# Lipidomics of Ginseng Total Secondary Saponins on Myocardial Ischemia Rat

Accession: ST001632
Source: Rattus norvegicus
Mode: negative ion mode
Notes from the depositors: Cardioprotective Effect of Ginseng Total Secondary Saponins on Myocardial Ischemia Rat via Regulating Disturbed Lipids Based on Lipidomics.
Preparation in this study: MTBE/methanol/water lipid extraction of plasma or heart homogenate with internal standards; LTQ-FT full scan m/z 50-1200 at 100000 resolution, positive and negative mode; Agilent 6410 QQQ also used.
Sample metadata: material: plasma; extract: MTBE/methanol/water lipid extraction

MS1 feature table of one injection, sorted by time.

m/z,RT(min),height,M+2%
874.742,13.82,1.4e3,-
436.859,13.84,5.0e3,-
751.658,13.84,4.9e3,-
738.663,13.84,4.8e3,-
999.655,13.84,4.4e3,-
923.635,13.84,2.8e3,-
947.641,13.84,2.2e3,-
826.539,13.84,1.2e3,-
813.687,13.86,4.9e3,-
780.635,13.86,4.9e3,-
984.745,13.86,4.9e3,-
921.638,13.86,3.6e3,-
1010.760,13.86,3.6e3,-
742.500,13.86,3.3e3,-
873.602,13.86,1.7e3,-
748.609,13.87,6.1e3,-
719.631,13.87,5.3e3,-
966.720,13.89,3.4e3,-
696.607,13.89,3.2e3,-
698.418,13.91,2.5e3,-
847.648,13.91,1.6e3,-
916.704,13.93,6.2e3,-
890.683,13.93,4.2e3,-
855.579,13.93,1.9e3,-
804.565,13.93,1.7e3,-
804.579,13.95,5.9e3,-
828.580,13.95,2.5e3,-
966.663,13.95,2.1e3,-
854.633,13.97,8.1e2,-
816.534,13.98,2.1e3,-
413.279,13.98,1.8e3,-
682.636,14.00,3.9e3,-
743.653,14.00,3.0e3,-
845.568,14.00,2.3e3,-
832.612,14.00,1.9e3,-
832.597,14.00,1.5e3,-
716.634,14.02,5.5e3,-
680.657,14.02,3.1e3,-
943.722,14.02,1.3e3,-
736.480,14.02,1.3e3,-
877.696,14.06,5.1e3,-
805.581,14.06,2.8e3,-
904.716,14.06,2.7e3,-
699.421,14.06,1.6e3,-
710.623,14.07,3.9e3,-
871.555,14.07,1.1e3,-
942.815,14.09,3.4e3,-
884.721,14.09,2.7e3,-
695.607,14.09,2.4e3,-
836.564,14.09,9.9e2,-
744.424,14.11,1.9e3,-
833.613,14.11,1.6e3,-
568.362,14.13,1.7e3,-
1012.778,14.17,4.1e3,-
854.579,14.18,4.2e3,-
1117.267,14.22,3.3e3,-
1089.249,14.22,1.9e3,-
830.563,14.22,1.9e3,-
793.537,14.22,1.7e3,-
730.649,14.24,1.6e3,-
776.640,14.26,3.9e3,-
628.414,14.31,1.6e3,-
678.501,14.31,1.4e3,-
927.682,14.35,1.9e3,-
850.562,14.37,6.1e3,-
710.668,14.38,2.4e3,-
854.576,14.42,3.2e3,-
1014.793,14.42,2.8e3,-
894.549,14.44,3.5e3,-
855.662,14.48,2.0e3,-
713.642,14.51,1.6e3,-
895.553,14.53,1.9e3,-
698.418,14.53,1.7e3,-
858.713,14.55,3.7e3,-
568.363,14.55,1.7e3,-
988.728,14.59,2.3e3,-
961.709,14.60,3.4e3,-
610.419,14.60,1.6e3,-
856.614,14.62,1.0e3,-
844.565,14.64,3.7e3,-
1016.809,14.64,2.6e3,-
793.536,14.64,1.6e3,-
819.552,14.66,3.3e3,-
836.568,14.68,1.3e3,-
985.799,14.69,3.3e3,-
1011.815,14.69,3.1e3,-
1174.254,14.73,3.6e3,50
1173.255,14.73,2.8e3,-
871.554,14.73,2.2e3,-
858.713,14.75,3.4e3,-
904.577,14.77,2.7e3,-
871.584,14.77,2.1e3,-
851.565,14.80,3.2e3,-
872.588,14.80,2.0e3,-
843.552,14.82,1.9e3,-
793.536,14.89,1.7e3,-
990.743,14.91,3.5e3,-
898.582,14.91,2.7e3,-
840.534,14.91,1.8e3,-
963.724,14.93,5.0e3,-
828.580,14.93,2.7e3,-
923.586,14.93,1.4e3,-
817.536,14.93,1.3e3,-
821.568,14.95,1.9e3,-
748.570,14.99,2.3e3,-
873.711,14.99,1.2e3,-
832.611,15.00,1.7e3,-
778.563,15.00,1.2e3,-
897.721,15.02,2.4e3,-
852.579,15.10,3.2e3,-
805.581,15.10,3.2e3,-
856.665,15.10,9.0e2,-
678.502,15.11,1.6e3,-
844.565,15.13,4.5e3,-
886.555,15.13,3.2e3,-
568.363,15.13,1.7e3,-
829.581,15.13,1.2e3,-
847.648,15.15,1.5e3,-
600.391,15.20,3.8e3,-
898.581,15.20,2.3e3,-
853.579,15.22,6.1e3,-
816.533,15.22,3.1e3,-
895.552,15.22,1.9e3,-
828.555,15.24,5.8e3,-
922.582,15.24,3.8e3,-
939.644,15.24,3.7e3,-
856.598,15.26,2.9e3,-
871.583,15.26,1.6e3,-
870.549,15.28,3.7e3,-
817.536,15.28,1.8e3,-
792.533,15.30,3.7e3,-
966.743,15.31,3.3e3,-
899.584,15.31,1.4e3,-
838.595,15.33,4.2e3,-
949.753,15.33,2.3e3,-
889.708,15.37,5.1e3,-
916.727,15.37,4.5e3,-
915.723,15.37,4.4e3,-
942.743,15.42,2.5e3,-
610.420,15.42,2.1e3,-
828.567,15.42,1.0e3,-
923.586,15.44,2.2e3,-
820.566,15.46,2.5e3,-
847.583,15.48,1.9e3,-
790.582,15.50,1.7e3,-
904.576,15.64,3.6e3,-
894.549,15.64,3.6e3,-
828.580,15.64,1.6e3,-
791.490,15.64,1.5e3,-
748.571,15.66,1.9e3,-
1093.894,15.70,1.5e3,-
976.837,15.71,6.1e3,-
600.391,15.73,5.9e3,-
602.388,15.73,2.3e3,-
828.574,15.75,3.0e3,-
817.536,15.75,1.3e3,-
941.639,15.75,1.3e3,-
950.821,15.77,2.1e3,-
829.579,15.81,1.1e3,-
858.680,15.86,3.0e3,-
891.723,15.88,5.3e3,-
857.612,15.88,9.9e2,-
918.743,15.90,4.5e3,-
901.752,15.90,4.2e3,-
917.740,15.90,3.7e3,-
950.677,15.90,3.6e3,-
927.767,15.90,3.1e3,-
944.758,15.92,2.5e3,-
923.585,15.92,1.4e3,-
832.612,15.93,1.3e3,-
845.677,15.95,1.5e3,-
819.552,15.97,2.5e3,-
792.533,15.99,3.5e3,-
898.581,15.99,3.2e3,-
816.533,16.01,2.7e3,-
964.836,16.01,2.4e3,-
843.553,16.01,2.1e3,-
895.551,16.01,1.8e3,-
847.583,16.01,1.2e3,-
845.569,16.02,2.5e3,-
821.568,16.04,1.7e3,-
791.492,16.04,1.6e3,-
942.807,16.06,3.8e3,-
995.841,16.06,3.1e3,-
713.454,16.12,1.2e3,-
884.519,16.13,2.1e3,-
830.563,16.13,1.6e3,-
826.537,16.17,1.3e3,-
698.418,16.22,1.9e3,-
713.422,16.22,8.5e2,-
954.853,16.26,2.7e3,-
1121.926,16.28,4.7e3,-
968.824,16.30,5.8e3,-
1095.911,16.30,5.7e3,-
602.388,16.30,2.6e3,-
413.279,16.30,1.7e3,-
928.837,16.30,1.4e3,-
715.453,16.30,8.2e2,-
995.842,16.32,3.2e3,-
678.501,16.32,1.5e3,-
713.457,16.33,1.7e3,-
627.410,16.35,2.8e3,-
942.807,16.39,2.2e3,-
956.823,16.41,3.9e3,-
983.844,16.43,1.9e3,-
610.420,16.46,2.0e3,-
845.568,16.50,2.2e3,-
792.532,16.50,2.0e3,-
844.565,16.52,2.3e3,-
828.581,16.57,1.5e3,-
836.568,16.57,9.9e2,-
819.553,16.59,1.9e3,-
698.418,16.63,1.8e3,-
942.852,16.64,2.2e3,-
898.582,16.64,1.7e3,-
601.394,16.66,2.6e3,-
956.823,16.68,2.8e3,-
856.599,16.70,1.7e3,-
829.582,16.70,1.6e3,-
747.566,16.72,1.8e3,-
997.858,16.74,4.9e3,-
713.454,16.75,1.1e3,-
966.664,16.81,1.5e3,-
816.533,16.86,1.3e3,-
930.852,16.88,2.9e3,-
805.411,16.92,1.6e3,-
1124.945,16.94,4.9e3,-
931.855,16.95,2.1e3,-
1125.949,16.99,2.2e3,-
1097.926,17.01,3.0e3,-
851.565,17.01,1.6e3,-
997.858,17.03,4.9e3,-
981.914,17.03,7.6e2,-
941.640,17.04,2.2e3,-
1098.929,17.06,2.9e3,-
713.456,17.08,1.4e3,-
610.419,17.10,1.3e3,-
791.491,17.14,1.7e3,-
747.566,17.19,1.5e3,-
858.681,17.21,1.9e3,-
898.581,17.21,1.1e3,-
930.852,17.23,1.6e3,-
918.851,17.26,2.9e3,-
816.534,17.26,7.4e2,-
852.579,17.30,1.3e3,-
830.563,17.32,2.5e3,-
984.856,17.34,2.5e3,-
747.566,17.35,1.8e3,-
805.411,17.37,2.2e3,-
713.455,17.37,1.5e3,-
855.660,17.39,1.7e3,-
1111.940,17.45,2.3e3,-
413.279,17.46,1.5e3,-
851.565,17.48,1.8e3,-
860.696,17.50,1.7e3,-
713.458,17.52,1.9e3,-
870.550,17.52,1.5e3,-
941.639,17.54,3.1e3,-
828.570,17.56,3.3e3,-
859.693,17.61,3.0e3,-
958.884,17.66,2.8e3,-
713.458,17.68,2.1e3,-
1125.957,17.77,5.0e3,-
966.665,17.86,2.1e3,-
610.419,17.88,1.5e3,-
855.582,17.94,2.8e3,-
858.680,17.94,1.4e3,-
713.454,17.94,1.3e3,-
859.693,17.96,3.0e3,-
932.868,18.03,2.3e3,-
791.491,18.16,3.1e3,-
805.411,18.27,1.6e3,-
878.593,18.30,2.4e3,-
857.678,18.30,2.3e3,-
894.549,18.38,2.5e3,-
851.566,18.39,1.9e3,-
816.533,18.45,1.3e3,-
713.456,18.50,1.8e3,-
717.479,18.63,1.7e3,-
855.581,18.65,2.1e3,-
851.564,18.67,1.9e3,-
805.410,18.68,1.5e3,-
898.582,18.68,1.2e3,-
830.563,18.70,1.3e3,-
826.531,18.72,8.8e2,-
860.695,18.78,2.2e3,-
922.581,18.94,9.1e2,-
413.279,18.96,1.6e3,-
857.677,18.99,2.9e3,-
859.693,19.05,2.1e3,-
966.664,19.07,1.6e3,-
717.478,19.10,1.6e3,-
791.491,19.12,2.4e3,-
830.563,19.16,1.9e3,-
894.549,19.25,2.0e3,-
601.394,19.29,2.1e3,-
714.464,19.30,8.2e2,-
828.581,19.36,1.2e3,-
713.455,19.43,2.1e3,-
859.693,19.45,2.0e3,-
747.566,19.45,1.4e3,-
791.492,19.54,2.1e3,-
830.562,19.54,1.7e3,-
602.388,19.61,2.9e3,-
713.459,19.65,1.4e3,-
836.568,19.67,1.1e3,-
717.477,19.71,1.4e3,-
855.582,19.81,1.5e3,-
879.597,19.81,1.3e3,-
894.548,19.83,1.7e3,-
831.597,19.85,2.6e3,-
885.552,19.89,3.3e3,-
904.576,19.89,2.4e3,-
804.578,19.91,1.9e3,-
747.566,19.91,1.7e3,-
966.664,19.98,1.1e3,-
830.564,20.07,1.6e3,-
610.419,20.07,1.4e3,-
713.459,20.12,1.9e3,-
413.279,20.12,1.7e3,-
791.492,20.14,2.3e3,-
717.478,20.16,1.8e3,-
747.567,20.29,1.4e3,-
855.581,20.45,1.8e3,-
678.502,20.47,1.7e3,-
736.480,20.51,2.1e3,-
747.567,20.51,1.4e3,-
836.567,20.53,1.1e3,-
698.418,20.58,1.2e3,-
894.548,20.62,1.6e3,-
941.640,20.65,2.3e3,-
859.693,20.65,2.2e3,-
713.457,20.67,1.4e3,-
830.563,20.69,1.8e3,-
905.579,20.80,1.5e3,-
678.502,20.85,7.9e2,-
966.665,20.91,2.3e3,-
857.677,20.94,2.4e3,-
855.580,20.94,1.7e3,-
791.491,20.98,1.7e3,-
740.474,21.00,9.6e2,-
894.548,21.04,2.2e3,-
601.394,21.09,2.8e3,-
878.593,21.09,2.4e3,-
836.566,21.09,1.4e3,-
713.457,21.14,1.5e3,-
418.294,21.16,9.4e2,-
855.582,21.18,1.8e3,-
830.565,21.20,1.5e3,-
805.411,21.25,2.5e3,-
836.566,21.25,1.2e3,-
602.388,21.33,1.9e3,-
713.458,21.33,1.6e3,-
747.567,21.36,1.7e3,-
791.491,21.51,1.7e3,-
878.594,21.53,1.9e3,-
836.566,21.53,1.0e3,-
950.676,21.64,3.7e3,-
610.420,21.69,1.5e3,-
826.535,21.69,1.5e3,-
894.549,21.71,2.4e3,-
804.578,21.82,1.9e3,-
966.664,21.91,1.4e3,-
851.567,21.93,1.2e3,-
830.563,21.96,1.8e3,-
894.547,21.98,1.6e3,-
610.419,21.98,1.6e3,-
836.564,22.02,1.2e3,-
941.639,22.13,2.2e3,-
713.441,22.13,9.3e2,-
747.566,22.17,1.7e3,-
678.501,22.22,1.2e3,-
922.581,22.22,1.0e3,-
805.410,22.24,1.9e3,-
413.279,22.24,1.4e3,-
852.580,22.27,1.3e3,-
790.581,22.29,1.7e3,-
610.420,22.29,1.2e3,-
791.491,22.31,1.8e3,-
740.478,22.33,2.1e3,-
717.478,22.33,2.0e3,-
855.582,22.35,2.1e3,-
713.457,22.35,1.3e3,-
859.693,22.37,1.8e3,-
804.578,22.40,1.5e3,-
885.551,22.47,3.1e3,-
713.458,22.53,2.3e3,-
966.664,22.57,1.6e3,-
851.566,22.57,1.4e3,-
714.464,22.58,1.6e3,-
894.549,22.60,1.6e3,-
790.581,22.64,1.6e3,-
836.568,22.64,1.0e3,-
850.561,22.69,2.6e3,-
791.492,22.69,1.3e3,-
942.645,22.69,1.2e3,-
610.420,22.71,1.8e3,-
816.533,22.75,8.7e2,-
851.565,22.77,1.5e3,-
951.679,22.82,1.4e3,-
